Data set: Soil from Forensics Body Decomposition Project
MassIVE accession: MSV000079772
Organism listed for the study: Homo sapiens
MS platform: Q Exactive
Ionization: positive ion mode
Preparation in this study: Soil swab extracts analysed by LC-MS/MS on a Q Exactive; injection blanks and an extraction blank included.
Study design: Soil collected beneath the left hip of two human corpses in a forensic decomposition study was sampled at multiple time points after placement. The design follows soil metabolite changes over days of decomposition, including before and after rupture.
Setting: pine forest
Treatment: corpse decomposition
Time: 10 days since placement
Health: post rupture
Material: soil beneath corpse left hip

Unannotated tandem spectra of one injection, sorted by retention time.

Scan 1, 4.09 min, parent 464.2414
283.2135[10]
282.2057[22]
254.2112[35]
240.0679[10]
236.2042[10]
233.0809[36]
194.1922[4]
184.0486[3]
183.1766[8]
183.0432[100]
165.1645[6]
140.0697[4]
126.0220[52]
123.1179[3]
119.0871[13]
115.0520[10]
109.1026[11]
95.0870[12]

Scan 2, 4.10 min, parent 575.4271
519.1094[3]
517.3849[23]
516.3800[42]
499.3781[6]
498.3701[30]
448.3247[34]
447.3210[95]
390.0560[3]
352.4118[3]
307.2134[7]
306.2115[40]
305.2274[13]
288.2000[3]
211.1823[5]
195.1598[15]
194.1540[100]
140.0701[19]
81.0711[3]

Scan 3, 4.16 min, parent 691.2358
691.2354[100]
454.1648[3]
453.1584[7]
452.1440[15]
393.1351[8]
392.1238[18]
377.1070[6]
369.1386[2]
363.1211[3]
362.1170[6]
361.1066[3]
340.1337[2]
339.1264[3]
337.1096[2]
189.0545[3]
177.0563[3]
140.0691[3]
103.0764[2]

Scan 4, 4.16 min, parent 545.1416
545.1417[100]
356.1708[3]
345.0922[3]
343.0901[3]
141.9959[3]
140.0698[5]
137.0606[3]
130.0515[4]
102.8837[2]

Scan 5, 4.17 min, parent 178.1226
178.1256[100]
174.9879[2]
172.9554[2]
155.9772[4]
147.0462[15]
121.0667[3]
120.0545[4]
119.0510[43]
116.0039[3]
97.9931[3]
91.0559[11]
88.0222[2]

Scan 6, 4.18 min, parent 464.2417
283.2097[8]
282.2062[33]
264.2000[4]
255.2186[4]
254.2111[23]
240.0688[12]
237.2082[5]
236.2006[22]
207.1777[7]
184.0493[6]
183.0433[100]
126.0221[55]
115.0519[15]
109.1030[4]
95.0868[4]
87.0567[4]
81.0714[4]

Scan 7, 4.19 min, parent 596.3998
596.3990[100]
579.3981[1]
578.4020[3]
567.3977[1]
566.3886[13]
548.3853[3]
537.3874[1]
536.3882[3]
510.3763[1]
509.3769[3]
479.3654[1]
423.3470[3]
422.3349[10]
315.2027[1]
309.2536[1]
282.1478[1]
208.9049[1]
140.0697[2]

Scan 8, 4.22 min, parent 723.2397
723.2404[100]
700.1852[8]
539.3007[7]
381.1366[24]
366.1058[11]
365.0990[85]
248.2659[6]
201.0544[15]
184.9564[7]
155.0716[8]
151.1765[6]
147.0456[8]
140.0701[8]

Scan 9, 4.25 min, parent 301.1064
286.0468[6]
259.1159[3]
194.0531[14]
193.0495[100]
135.0443[7]
121.0664[22]
109.1029[4]

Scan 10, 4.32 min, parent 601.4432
601.4418[12]
543.3969[17]
542.3943[45]
532.3935[4]
525.3892[8]
524.3832[18]
475.3537[5]
474.3411[39]
473.3368[100]
455.3350[5]
333.2311[7]
332.2276[30]
331.2376[9]
314.2164[5]
211.1840[6]
195.1571[15]
194.1538[98]
140.0701[5]

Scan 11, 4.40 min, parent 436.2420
436.2412[100]
391.1876[1]
390.2374[1]
380.2301[4]
379.2202[17]
377.2343[1]
333.2183[2]
282.0739[3]
270.3196[1]
254.0785[5]
200.2403[6]
197.0549[2]
184.8156[1]
147.1185[1]
140.0695[1]
119.0868[1]
109.1028[1]
81.0714[1]

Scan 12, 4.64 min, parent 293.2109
293.2149[93]
277.2159[100]
275.2001[83]
163.1116[92]
151.1116[87]
137.0961[36]
135.1167[40]
133.1013[40]
121.1013[40]
109.1015[39]
107.0858[41]
107.0494[59]
99.0808[59]
95.0859[72]
93.0704[55]
83.0861[37]
81.0705[61]
79.0547[49]
